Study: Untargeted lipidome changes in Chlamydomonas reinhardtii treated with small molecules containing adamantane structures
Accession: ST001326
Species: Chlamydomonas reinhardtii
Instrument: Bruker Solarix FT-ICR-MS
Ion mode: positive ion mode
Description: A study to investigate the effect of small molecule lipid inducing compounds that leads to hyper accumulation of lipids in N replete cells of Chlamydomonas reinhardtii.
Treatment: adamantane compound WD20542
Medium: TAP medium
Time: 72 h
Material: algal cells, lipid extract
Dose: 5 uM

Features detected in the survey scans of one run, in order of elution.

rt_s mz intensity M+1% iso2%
1368 645.509 2.8e6 - -
1368 1818.944 2.3e6 - -
1369 940.353 5.2e6 54 20
1369 941.427 3.9e6 - -
1369 384.269 2.7e6 - -
1369 1519.881 2.3e6 52 -
1369 809.542 1.9e6 - -
1369 589.444 1.8e6 - -
1369 1519.011 4.2e6 83 -
1369 908.216 2.5e6 - -
1369 908.307 2.3e6 - -
1370 1813.614 3.6e6 275 -
1370 1652.732 2.9e6 79 -
1370 1657.764 2.6e6 - -
1370 809.569 1.9e6 67 -
1371 939.350 7.1e6 - -
1371 1816.822 7.0e6 - -
1371 1817.947 4.7e6 - -
1371 1813.296 4.3e6 - -
1371 762.485 3.7e6 - -
1371 469.727 3.1e6 73 -
1371 453.782 3.1e6 - -
1371 302.503 2.8e6 - -
1371 1928.206 4.2e6 - -
1371 911.502 4.2e6 22 -
1371 907.216 3.8e6 - -
1371 302.489 3.3e6 65 -
1371 762.398 2.1e6 45 -
1371 1651.399 1.7e6 118 75
1371 836.589 1.7e6 - -
1372 1936.535 5.5e6 - -
1372 762.464 3.0e6 - -
1372 454.737 2.6e6 - -
1372 1651.730 2.5e6 - -
1372 573.478 1.9e6 41 -
1372 573.464 1.8e6 57 -
1373 1814.300 6.4e6 191 -
1373 1944.916 2.8e6 - -
1373 1817.306 2.3e6 - -
1373 1814.617 5.5e6 285 -
